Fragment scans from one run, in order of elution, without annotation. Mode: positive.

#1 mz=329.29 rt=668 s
productMz = [311.1428, 267.2795, 312.1508, 293.0667, 283.1478, 284.0982, 197.1241, 154.1642, 241.2070, 285.1257, 242.2088, 301.0898, 225.1825, 265.0373]
ab = [999, 432, 289, 183, 152, 133, 129, 111, 92, 91, 90, 68, 58, 55]

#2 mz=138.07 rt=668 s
productMz = [95.8915, 119.9303, 109.9753, 96.9934, 121.0706, 109.0059, 68.9248, 102.9752, 111.1288, 122.0270]
ab = [999, 764, 471, 378, 103, 94, 81, 48, 18, 18]

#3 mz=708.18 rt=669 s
productMz = [690.2114, 689.3334, 691.1732, 698.8411, 671.3174, 664.3071, 672.2469, 654.1379, 676.3150, 662.9819, 681.0695, 662.1782, 663.5161, 646.1375]
ab = [999, 661, 258, 250, 151, 133, 105, 84, 73, 73, 71, 67, 67, 65]

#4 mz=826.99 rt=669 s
productMz = [808.2958, 809.1174, 782.7829, 817.4456, 795.0735, 790.2213, 781.3058, 810.2576, 807.7036, 791.0374, 780.2709, 646.4880, 765.4481, 721.9678]
ab = [999, 442, 217, 197, 147, 127, 89, 73, 65, 57, 49, 47, 44, 44]

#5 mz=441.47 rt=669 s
productMz = [423.1018, 424.1444, 405.0743, 406.2231, 397.1451, 396.1914, 398.2478, 413.0905, 314.2365, 395.2314, 414.1326, 409.0594, 382.3107, 379.2306]
ab = [999, 614, 140, 126, 105, 102, 100, 91, 91, 73, 71, 58, 50, 43]

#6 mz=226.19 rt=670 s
productMz = [184.1521, 209.1530, 166.1085, 208.0776, 85.9386, 167.1100, 112.9824, 124.9961, 82.9185, 71.8772, 180.0582, 107.0367, 137.0612, 80.8973]
ab = [999, 630, 484, 322, 213, 110, 101, 55, 53, 51, 46, 45, 44, 42]

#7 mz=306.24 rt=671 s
productMz = [166.0937, 288.0367, 289.1471, 262.2911, 124.0388, 260.1689, 261.1064, 152.1291, 270.3030]
ab = [999, 160, 53, 29, 23, 22, 18, 15, 11]

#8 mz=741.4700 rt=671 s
productMz = [724.2325, 723.0444, 697.2351, 679.2745, 731.7792, 704.8920, 636.3466, 485.2400, 308.9984, 718.8862, 732.9786, 442.2633, 441.2218, 705.4380]
ab = [999, 474, 67, 37, 35, 33, 28, 28, 27, 23, 22, 22, 22, 21]

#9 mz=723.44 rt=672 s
productMz = [705.0878, 679.3756, 687.0275, 706.2023, 661.1671, 397.0952, 678.7809, 701.2336, 662.0535, 687.6548, 691.2227, 714.6809, 660.1334, 680.3874]
ab = [999, 235, 182, 110, 72, 62, 53, 49, 48, 47, 43, 41, 39, 36]

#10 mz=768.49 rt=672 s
productMz = [750.0579, 723.1472, 751.1214, 724.1581, 750.6113, 732.2146, 706.4708, 733.2145, 758.7817, 679.3624, 564.5805, 740.2253, 697.1972, 686.0917]
ab = [999, 830, 250, 216, 195, 159, 90, 85, 79, 68, 64, 62, 62, 50]

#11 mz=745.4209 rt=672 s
productMz = [727.2657, 701.1412, 709.0333, 726.6935, 728.0247, 683.2417, 665.0981, 735.5666, 702.3604, 699.0991, 713.9567, 713.2223, 709.8983, 613.3453]
ab = [999, 337, 218, 212, 184, 131, 116, 97, 89, 86, 66, 65, 61, 51]

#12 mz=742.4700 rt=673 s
productMz = [725.2231, 724.1169, 698.1959, 705.7668, 706.8636, 733.2626, 697.3302, 706.3046, 680.1987, 688.9003, 679.1439, 500.8024, 372.2483, 704.2624]
ab = [999, 940, 126, 96, 96, 71, 62, 58, 50, 37, 36, 33, 33, 32]

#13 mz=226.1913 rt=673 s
productMz = [209.0353, 185.0714, 167.0754, 210.0980, 184.1679, 168.1353, 181.0847, 112.9636, 166.0992, 199.0018, 85.9756, 191.0209, 71.9085, 195.0221]
ab = [999, 679, 601, 480, 266, 213, 187, 158, 158, 126, 88, 76, 75, 67]

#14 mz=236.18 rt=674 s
productMz = [168.0348, 165.9962, 208.1277, 167.0822, 218.0850, 219.1650, 191.0808, 194.0673, 180.1280, 112.9145, 111.9409, 190.0349, 204.0808, 162.9940]
ab = [999, 762, 494, 402, 351, 217, 110, 101, 98, 97, 86, 60, 37, 32]

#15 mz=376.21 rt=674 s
productMz = [358.2231, 332.1741, 234.0937, 359.1480, 206.1357, 357.1855, 340.2318, 330.1427, 333.1770, 204.1366, 316.2526, 348.2023, 317.1011, 232.2043]
ab = [999, 319, 274, 242, 230, 136, 135, 76, 60, 49, 46, 46, 41, 39]

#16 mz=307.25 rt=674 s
productMz = [166.0610, 289.0903, 167.0817, 290.1025, 262.1411, 270.9680, 263.2059, 261.0310, 288.2747, 275.1161, 100.0103, 279.1292, 233.1135, 123.9871]
ab = [999, 421, 207, 60, 55, 49, 48, 42, 33, 27, 25, 25, 23, 21]

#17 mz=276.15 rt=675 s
productMz = [258.0419, 229.9777, 259.1208, 232.0990, 231.0051, 234.1371, 262.1469, 243.9321, 232.9936, 248.0619, 164.9272, 216.0656, 239.9359, 218.0881]
ab = [999, 133, 115, 95, 92, 77, 74, 57, 52, 50, 50, 47, 41, 41]

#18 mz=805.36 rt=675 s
productMz = [787.2302, 786.6027, 769.0720, 761.2408, 770.1815, 725.4344, 782.7696, 758.8085, 760.2650, 743.2039, 570.7277, 788.0685, 737.2619, 751.3239]
ab = [999, 273, 197, 190, 157, 127, 112, 93, 90, 80, 65, 59, 58, 56]

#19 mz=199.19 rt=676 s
productMz = [180.9533, 171.0909, 120.9665, 153.0022, 158.0116, 181.9781, 157.0275, 97.9378, 163.0633, 138.9900, 99.9858, 143.1410, 68.8978, 96.9249]
ab = [999, 138, 130, 125, 120, 113, 107, 96, 86, 85, 75, 72, 68, 68]

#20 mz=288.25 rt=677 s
productMz = [127.9427, 129.0103, 270.1260, 245.1189, 205.0498, 271.0351, 241.9942, 228.1778, 229.2399, 244.0287, 85.9481, 243.0626, 260.0972, 246.0006]
ab = [999, 412, 240, 106, 78, 75, 65, 44, 42, 32, 29, 25, 21, 19]

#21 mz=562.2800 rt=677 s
productMz = [544.0938, 545.1696, 526.1462, 329.2063, 544.6261, 518.2495, 499.7965, 543.0872, 527.1848, 553.5261, 339.2427, 519.2628, 311.1672, 526.6813]
ab = [999, 392, 197, 143, 134, 129, 84, 82, 73, 62, 60, 60, 57, 52]

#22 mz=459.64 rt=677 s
productMz = [442.1876, 441.1068, 424.1804, 415.1643, 414.1528, 423.1177, 413.1715, 398.2529, 416.2069, 325.2235, 442.9453, 428.2794, 370.2719, 397.0328]
ab = [999, 818, 158, 151, 150, 132, 116, 92, 81, 67, 65, 49, 46, 43]

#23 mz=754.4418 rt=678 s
productMz = [737.1785, 736.1078, 718.0388, 710.2737, 718.9277, 692.2285, 711.2733, 719.5227, 639.2563, 535.2386, 441.1069, 744.9704, 717.0749, 665.4150]
ab = [999, 721, 150, 125, 109, 69, 66, 62, 48, 44, 40, 38, 34, 32]

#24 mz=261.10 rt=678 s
productMz = [218.9671, 243.1324, 123.9349, 244.1729, 215.1148, 217.0961, 233.0772, 138.1555, 242.1169, 201.0532, 218.1881, 152.1812, 215.9397, 225.0001]
ab = [999, 575, 113, 98, 94, 84, 76, 69, 58, 46, 42, 38, 37, 32]

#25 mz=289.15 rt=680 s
productMz = [245.1674, 271.0114, 205.0565, 127.9046, 243.1687, 128.9570, 272.0503, 253.0144, 229.0627, 261.0758, 233.0669, 244.1623, 270.2484, 246.0372]
ab = [999, 796, 766, 332, 261, 207, 141, 116, 91, 82, 71, 66, 61, 53]

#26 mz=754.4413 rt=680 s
productMz = [737.2380, 738.0879, 711.1295, 719.1262, 720.0067, 712.2636, 694.0669, 693.1794, 674.8707, 732.8079, 709.1687, 701.0327, 723.3330, 681.4109]
ab = [999, 496, 310, 191, 176, 103, 99, 90, 81, 79, 78, 76, 62, 61]

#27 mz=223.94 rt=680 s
productMz = [205.0535, 205.9893, 163.0889, 178.0465, 207.1442, 196.0598, 164.9215, 182.1796, 177.0450, 182.8177, 180.9287, 195.1910, 164.1012, 179.1095]
ab = [999, 911, 242, 154, 144, 137, 133, 129, 124, 109, 104, 91, 78, 68]

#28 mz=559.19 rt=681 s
productMz = [541.1370, 540.2280, 542.0897, 523.1769, 515.0806, 514.3047, 522.1909, 524.0588, 498.3138, 496.1958, 432.3044, 550.0001, 487.2804, 550.5494]
ab = [999, 843, 309, 276, 174, 155, 138, 126, 81, 77, 72, 70, 64, 59]

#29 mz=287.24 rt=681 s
productMz = [127.9364, 269.0088, 242.0447, 270.0232, 241.1003, 243.1934, 251.0299, 259.0608, 228.1902, 255.1182, 227.1368, 245.1725, 244.0801, 223.0999]
ab = [999, 793, 205, 183, 160, 142, 78, 71, 49, 46, 41, 37, 32, 32]

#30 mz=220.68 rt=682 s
productMz = [203.0794, 202.0051, 175.0542, 178.0722, 160.9454, 177.0684, 192.9462, 203.9564, 179.0543, 191.9507, 174.0710, 176.0726, 137.1064, 185.0094]
ab = [999, 852, 178, 157, 153, 122, 121, 115, 96, 93, 80, 60, 54, 42]

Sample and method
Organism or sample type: Ircinia campana
Acquired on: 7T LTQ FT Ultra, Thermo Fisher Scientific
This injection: setting: near-shore hard bottom reef; method: reverse phase LC, positive ESI, FT-ICR; material: seawater dissolved organic matter extract; treatment: inhalant reef water
Project: MetaboLights MTBLS281 - GNPS Sponge exhalent seawater contains a unique chemical profile of dissolved organic matter
Tags: Coral reef sea water
Accession: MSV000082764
